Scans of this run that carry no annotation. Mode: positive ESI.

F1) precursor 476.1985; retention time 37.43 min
142.1120[100]
149.0710[28]
202.0890[29]
223.2030[25]
224.1630[53]
224.9790[42]
226.0770[32]
226.8990[34]
228.0450[46]
238.9190[43]
240.0740[30]
241.0170[37]
300.0300[28]
372.1380[44]

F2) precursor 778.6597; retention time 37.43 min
147.0400[15]
184.0690[30]
227.0210[16]
239.0810[37]
242.9871[30]
255.0630[14]
271.0091[100]
491.4460[33]
507.3630[19]
581.9060[13]
595.5500[28]
637.5130[14]
654.6500[46]
718.8701[14]

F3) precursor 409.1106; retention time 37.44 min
57.0410[7]
70.9490[6]
81.0210[4]
97.0741[4]
111.0640[6]
152.9501[4]
228.9671[100]
230.9751[7]
271.0161[70]
352.6820[4]
353.0000[6]
353.3950[4]
354.9620[6]
381.1670[4]

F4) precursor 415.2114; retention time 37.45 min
70.9600[4]
73.0930[5]
74.1061[4]
91.0110[5]
102.1341[3]
111.0260[4]
119.1230[100]
120.1250[57]
128.9551[6]
135.0661[5]
202.1441[9]
216.1980[5]
344.9980[4]
345.9150[17]

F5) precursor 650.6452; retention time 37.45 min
184.0150[7]
264.2910[100]
282.2200[10]
368.3390[7]
382.6860[7]
424.7700[11]
466.7010[7]
467.0910[8]
481.8540[9]
508.8340[21]
523.8101[8]
550.9830[34]
632.7850[21]
650.6520[37]

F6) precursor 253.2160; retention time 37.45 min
54.9320[27]
56.9830[81]
69.0120[25]
85.1000[28]
94.9280[40]
97.0530[28]
98.9811[81]
109.1160[44]
123.0460[33]
141.0121[74]
179.0871[43]
193.0891[20]
197.1750[100]
235.1131[23]

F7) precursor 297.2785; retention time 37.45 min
54.9080[28]
56.9911[36]
69.0000[14]
71.0480[12]
72.9641[24]
81.1070[15]
83.0281[18]
91.0580[31]
97.0651[14]
224.9581[38]
225.9760[21]
227.0490[100]
228.9940[13]
283.0510[20]

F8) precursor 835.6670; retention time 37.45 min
86.0701[11]
87.0740[1]
124.9550[2]
146.9090[4]
184.0891[100]
185.0600[15]
525.8040[1]
630.5240[2]
651.5660[2]
652.2421[1]
652.6520[48]
653.2421[1]
776.6420[28]
777.2681[2]

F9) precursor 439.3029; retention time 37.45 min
71.0420[2]
83.0480[2]
84.9680[3]
95.0711[3]
102.0490[9]
120.9921[2]
132.9831[3]
239.0620[2]
326.7141[2]
327.1641[100]
344.9660[3]
379.2510[8]
383.1071[99]
421.2920[5]

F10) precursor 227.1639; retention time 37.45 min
54.9071[100]
56.9770[2]
68.9670[3]
73.0390[20]
81.0760[3]
83.0841[42]
95.0500[3]
97.0561[2]
100.0440[5]
107.0550[2]
111.0710[2]
121.0821[3]
149.0560[2]
209.1850[3]

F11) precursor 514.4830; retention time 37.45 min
88.0500[100]
100.0710[20]
111.0420[9]
356.4301[10]
356.9240[39]
360.7950[8]
384.3780[12]
384.8391[44]
398.6501[6]
399.8240[8]
402.7790[5]
430.7350[16]
443.3840[6]
458.2280[6]

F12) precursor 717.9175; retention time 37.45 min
184.1100[51]
358.8351[26]
386.7130[36]
387.1550[31]
428.6970[50]
429.0650[28]
470.7630[29]
512.9061[100]
516.8110[33]
523.6320[26]
523.9760[26]
565.8651[36]
580.8890[66]
607.9470[49]

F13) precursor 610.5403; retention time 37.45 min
90.9660[35]
123.1360[38]
221.1311[22]
239.0110[28]
300.2000[61]
338.3351[38]
353.2151[24]
354.9250[79]
356.0201[83]
356.4330[35]
496.2421[25]
525.7450[23]
576.5250[100]
586.5471[29]

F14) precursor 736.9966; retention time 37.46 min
184.2031[25]
426.9120[41]
427.6720[26]
469.1030[58]
482.9380[30]
483.5891[52]
511.0020[58]
524.7081[27]
525.9200[56]
537.8060[26]
542.9471[28]
553.0430[55]
619.7810[51]
658.8840[100]

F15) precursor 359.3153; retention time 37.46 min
56.8960[8]
71.0390[10]
81.0260[10]
82.9620[6]
85.0900[6]
91.0490[8]
95.0170[8]
98.9940[100]
100.0350[39]
123.1280[8]
177.1450[7]
226.0161[6]
270.1050[19]
341.2960[16]

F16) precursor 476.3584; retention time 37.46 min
91.0441[13]
149.0381[38]
167.0070[53]
221.0901[74]
225.0430[92]
227.0761[14]
239.0591[100]
281.0731[15]
295.0970[71]
298.9810[90]
313.0880[13]
355.0811[15]
369.1690[77]
381.3250[20]

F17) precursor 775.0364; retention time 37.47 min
184.1000[17]
314.3401[59]
315.3530[100]
383.6570[9]
425.8420[13]
467.8360[22]
483.0970[8]
509.8890[25]
514.0391[8]
525.8610[8]
541.8420[11]
578.1560[13]
604.8521[9]
714.8660[14]

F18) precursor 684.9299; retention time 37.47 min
148.9121[30]
224.9660[30]
285.1130[31]
356.3200[38]
359.0520[71]
360.1230[36]
411.4330[28]
429.2030[25]
429.9510[100]
430.3270[30]
469.0380[26]
518.6671[22]
553.0080[48]
620.8510[26]

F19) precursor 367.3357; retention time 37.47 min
57.0280[9]
58.9440[13]
69.0370[7]
70.9241[4]
80.9670[5]
83.0890[4]
95.1040[4]
109.0110[4]
111.1290[4]
121.0430[4]
123.0380[5]
159.1690[7]
197.0720[100]
349.3681[5]

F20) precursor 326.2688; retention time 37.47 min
56.9761[47]
58.9360[100]
69.0601[11]
85.0040[28]
88.0021[38]
89.0090[16]
97.0650[9]
117.0550[17]
121.0590[25]
138.9640[8]
175.0261[8]
183.0010[43]
241.9890[67]
309.1511[11]

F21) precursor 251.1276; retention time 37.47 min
56.9561[10]
58.9781[100]
81.0160[4]
83.0340[4]
94.9361[13]
99.0411[20]
105.0070[4]
120.0320[8]
123.1541[4]
149.0291[20]
153.0300[6]
177.0840[4]
209.0730[4]
233.1021[13]

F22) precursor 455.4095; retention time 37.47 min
57.0350[13]
70.9890[11]
102.1061[9]
123.0801[9]
149.1950[19]
167.0240[9]
184.0241[13]
195.2510[9]
231.1660[100]
358.0560[12]
371.3110[11]
385.6870[14]
395.3021[9]
437.3240[15]

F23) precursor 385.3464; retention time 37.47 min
73.0061[19]
91.0750[20]
99.0780[8]
149.0240[25]
167.0260[16]
221.0560[43]
225.0190[100]
226.9451[18]
239.0461[50]
280.9800[4]
295.1180[16]
299.0301[28]
313.0030[5]
367.3850[7]

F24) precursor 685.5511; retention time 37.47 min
72.9700[8]
81.0021[5]
149.0870[6]
167.0240[6]
240.1241[7]
354.9550[6]
356.0750[9]
358.9420[22]
360.1241[12]
426.2820[6]
429.0100[5]
570.2471[11]
570.6570[100]
650.6650[5]

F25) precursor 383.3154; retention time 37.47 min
56.9361[21]
66.9650[7]
70.9941[10]
80.9940[9]
85.1180[8]
95.0910[18]
97.0250[5]
109.0130[9]
123.0210[5]
197.0600[20]
213.0271[17]
327.0270[100]
355.7541[22]
365.2370[9]

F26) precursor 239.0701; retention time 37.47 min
56.9751[57]
68.9510[15]
71.0780[16]
72.9990[47]
81.0800[20]
83.0250[16]
88.9670[39]
91.0890[63]
95.0860[24]
105.0561[30]
108.9830[16]
123.1150[29]
133.0810[17]
221.1270[100]

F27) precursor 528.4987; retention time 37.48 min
59.8980[1]
86.1181[7]
88.0550[1]
104.0780[73]
183.9790[100]
202.0310[1]
284.7761[1]
346.0680[2]
452.4181[1]
511.4110[18]

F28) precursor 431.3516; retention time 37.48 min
72.9560[23]
85.0520[18]
91.0590[36]
95.0840[18]
133.0480[23]
148.8740[18]
165.1330[32]
167.0650[100]
168.9150[20]
179.0110[17]
192.9321[40]
344.9261[17]
359.9371[20]
360.9710[49]

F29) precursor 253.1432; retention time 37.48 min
57.0071[46]
69.0200[29]
71.0320[21]
81.0211[29]
95.0250[32]
97.1130[26]
98.9710[62]
109.1160[42]
123.0100[33]
141.0101[47]
179.0871[23]
197.1860[73]
217.2170[18]
253.1410[100]

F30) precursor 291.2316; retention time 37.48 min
56.9820[36]
59.0341[12]
81.0601[12]
85.0500[13]
95.0750[14]
97.0651[9]
104.9500[19]
109.0861[18]
121.0001[100]
123.1440[25]
151.0850[11]
197.0220[30]
213.1151[12]
273.2430[20]

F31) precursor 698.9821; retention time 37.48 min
149.0120[39]
167.0121[41]
221.0130[68]
224.9881[79]
226.0670[31]
239.0720[100]
239.9811[29]
295.1560[43]
296.1700[49]
299.0320[49]
300.0461[39]
369.0981[51]
370.1880[42]
634.9500[39]

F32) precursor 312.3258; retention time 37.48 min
57.0180[100]
73.1030[20]
91.0251[24]
123.0470[17]
193.0321[21]
221.0870[56]
222.1331[57]
225.0460[32]
226.0510[30]
231.1850[21]
239.0940[38]
240.0760[75]
249.1380[70]
267.1520[47]

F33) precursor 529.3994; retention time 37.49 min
59.9600[2]
85.0870[2]
86.0950[6]
102.0721[15]
103.1180[5]
121.0500[2]
183.9980[100]
185.1510[2]
202.1440[1]
258.0691[1]
346.4220[4]
511.4810[20]
512.7110[1]
514.3420[1]

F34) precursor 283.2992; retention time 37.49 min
54.9300[10]
57.0090[2]
88.0100[37]
142.0480[100]

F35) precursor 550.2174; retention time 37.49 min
221.1340[10]
222.2110[6]
223.1380[7]
226.0050[5]
227.0460[5]
239.0800[11]
240.0170[14]
241.0990[8]
356.9020[14]
384.7850[100]
426.7780[62]
468.8770[38]
497.3191[7]
510.9160[16]

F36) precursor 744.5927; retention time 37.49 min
146.9490[6]
184.0460[100]
185.0650[10]
273.0881[3]
402.8091[3]
456.4640[4]
456.8260[7]
498.8310[5]
513.8850[9]
527.8640[3]
540.9240[11]
604.6061[10]
621.6501[23]
622.7660[8]

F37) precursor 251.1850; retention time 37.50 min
56.9020[57]
58.9230[71]
59.9921[29]
95.0880[28]
99.0060[28]
149.0120[36]
150.0170[32]
191.1831[22]
195.7990[29]
196.1810[68]
224.2290[43]
234.1370[100]
234.8690[54]
235.2210[56]

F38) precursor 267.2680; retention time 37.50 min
57.0000[100]
69.0510[24]
81.0241[22]
95.0220[41]
97.0940[25]
99.0900[22]
109.1120[41]
123.1151[42]
137.1261[22]
149.0841[32]
151.0850[22]
161.1380[21]
225.0860[25]
249.1091[35]

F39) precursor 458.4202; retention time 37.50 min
70.9770[11]
74.0910[11]
88.0140[20]
127.1210[100]
139.1200[13]
180.9901[60]
185.1021[16]
199.0820[39]
203.0400[68]
308.2461[91]
357.8070[12]
358.6760[19]
412.1760[8]
440.2281[17]

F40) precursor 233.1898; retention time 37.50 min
56.9260[100]
58.9850[23]
69.0360[23]
95.0541[23]
105.0310[22]
107.0691[20]
135.1210[31]
159.1101[40]
162.9371[21]
173.0540[21]
176.9651[37]
178.0781[37]
186.9850[30]
215.0230[23]

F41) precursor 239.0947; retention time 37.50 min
57.0060[32]
71.0250[26]
72.9550[26]
83.0430[18]
89.0350[17]
91.0770[34]
96.1140[17]
100.0640[19]
139.0760[22]
157.9571[36]
184.1120[20]
195.0720[21]
198.0290[33]
222.1300[100]

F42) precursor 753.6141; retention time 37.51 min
86.0960[3]
87.1120[1]
124.9740[2]
184.0670[100]
184.9841[28]
186.0650[12]
570.4860[8]
572.5070[1]
696.4271[1]

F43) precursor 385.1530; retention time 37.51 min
72.9141[29]
91.0480[20]
148.9830[27]
166.9900[21]
221.1290[22]
223.1300[26]
225.0490[78]
225.9820[35]
227.0401[100]
239.0860[17]
241.0600[46]
299.0380[27]
301.0760[40]
358.7780[32]

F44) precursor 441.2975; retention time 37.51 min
69.0420[6]
71.0430[7]
81.0560[6]
98.8720[100]
109.0590[8]
111.0380[6]
121.0581[5]
127.1080[5]
153.0700[5]
159.0721[20]
181.0510[7]
352.1760[36]
381.3260[20]
385.1901[6]

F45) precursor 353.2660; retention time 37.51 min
54.9430[35]
57.0140[76]
68.9530[42]
83.1060[42]
95.1121[47]
98.9490[100]
100.1290[58]
111.0690[31]
123.1170[41]
230.0101[31]
232.8390[23]
335.0040[35]
335.4021[43]
336.2410[23]

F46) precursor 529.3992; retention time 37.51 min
56.9680[5]
86.0951[7]
102.0800[16]
104.1291[81]
127.1540[5]
181.1560[5]
184.0700[100]
184.9491[39]
369.2970[40]
412.4020[5]
453.2961[7]
512.2290[15]
512.5480[7]
514.9710[4]

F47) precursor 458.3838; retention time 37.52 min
70.9810[13]
88.0751[21]
127.1180[100]
153.0350[22]
181.0130[40]
199.2150[15]
203.1061[46]
241.1361[9]
308.3300[95]
356.8591[11]
358.6840[22]
359.0860[8]
416.1600[8]
423.2910[10]

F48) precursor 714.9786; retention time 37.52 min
355.6730[31]
383.6710[42]
384.0660[31]
398.9700[22]
425.9020[90]
467.8491[82]
482.7870[33]
510.0161[100]
513.8850[50]
541.9050[56]
563.0590[32]
577.8250[42]
578.1380[24]
605.0250[45]

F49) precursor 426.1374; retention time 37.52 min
57.0691[7]
84.9610[9]
101.0500[35]
184.0070[17]
202.0611[16]
229.0511[100]
271.0460[75]
326.0601[8]
349.1680[11]
356.0190[96]
369.9991[8]
383.7280[77]
408.3391[10]
409.0771[10]

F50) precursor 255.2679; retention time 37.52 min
54.9300[65]
57.0021[79]
68.9470[71]
70.9950[43]
83.0470[58]
95.0961[54]
97.1040[32]
109.0920[45]
123.0131[36]
135.0880[35]
141.9561[30]
195.0760[55]
199.1330[100]
237.1040[42]

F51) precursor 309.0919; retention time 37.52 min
56.9851[17]
58.9380[100]
71.0180[3]
80.9150[4]
83.0330[3]
109.0721[5]
117.0310[7]
122.9850[37]
127.1231[3]
139.1860[3]
150.9881[4]
207.0060[4]
212.8590[7]
267.0981[4]

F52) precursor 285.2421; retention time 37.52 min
57.0300[68]
68.9870[41]
71.0330[33]
84.0930[32]
85.1020[35]
88.0420[35]
99.0370[100]
123.1101[40]
142.0830[47]
143.0520[44]
144.1520[54]
243.2211[35]
267.0820[40]
268.9211[92]

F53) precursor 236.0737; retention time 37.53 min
55.9580[9]
56.9610[44]
57.9601[11]
77.0280[14]
95.0051[46]
104.0350[17]
105.0460[17]
133.0440[8]
134.9481[7]
140.9810[61]
178.8880[6]
179.2160[8]
180.1460[32]
219.0740[100]

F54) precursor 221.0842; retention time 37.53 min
56.9911[7]
73.0261[26]
74.0170[4]
75.0970[7]
91.0270[24]
92.0330[5]
93.0230[11]
95.1220[7]
109.1191[4]
121.1301[7]
135.1620[5]
148.9440[100]
176.9171[4]
208.9361[9]

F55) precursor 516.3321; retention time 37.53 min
85.0860[11]
88.0810[10]
90.0251[4]
101.9840[100]
119.0600[19]
123.0280[3]
127.1190[9]
226.9250[4]
327.1040[11]
345.9500[5]
355.2540[40]
415.2010[3]
481.3931[6]
498.2751[9]

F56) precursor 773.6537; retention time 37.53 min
184.0611[100]
185.0121[8]
382.7401[8]
424.7581[9]
466.9710[8]
508.8010[10]
509.1180[9]
512.8311[9]
540.9320[11]
576.9681[11]
589.9700[5]
603.9440[9]
649.5681[10]
714.0270[13]

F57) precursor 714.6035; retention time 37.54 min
146.9750[37]
184.0280[33]
385.8880[34]
427.8860[77]
442.7810[27]
469.7810[51]
484.7540[37]
511.9481[100]
522.8441[32]
565.0671[25]
575.5640[25]
580.0360[62]
592.8190[28]
606.9930[77]

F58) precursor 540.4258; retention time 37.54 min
123.0670[20]
133.1590[9]
177.0660[8]
223.0810[10]
283.1110[6]
284.3050[10]
295.3580[6]
301.1660[14]
303.0601[8]
325.7420[10]
327.1141[11]
340.3590[91]
504.2670[8]
540.4321[100]

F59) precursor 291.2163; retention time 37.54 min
56.9880[47]
58.9681[14]
80.9890[15]
88.9470[12]
95.0741[20]
104.9300[18]
121.0210[100]
123.0810[33]
149.1580[14]
197.0430[45]
213.0880[16]
231.1611[13]
247.0890[12]
273.1650[26]

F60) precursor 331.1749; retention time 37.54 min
57.0560[21]
70.9520[11]
80.9520[12]
90.8740[10]
95.0801[16]
98.9881[100]
107.9780[12]
109.0460[9]
121.0511[7]
148.9380[8]
174.9750[8]
229.0230[14]
271.1560[9]
313.0131[8]

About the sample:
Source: Homo sapiens
Mass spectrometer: Orbitrap Eclipse
This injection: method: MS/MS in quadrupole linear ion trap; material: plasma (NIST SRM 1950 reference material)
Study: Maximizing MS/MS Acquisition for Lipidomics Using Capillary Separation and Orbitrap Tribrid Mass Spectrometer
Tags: lipidomics, nanoLC, tribrid instrument
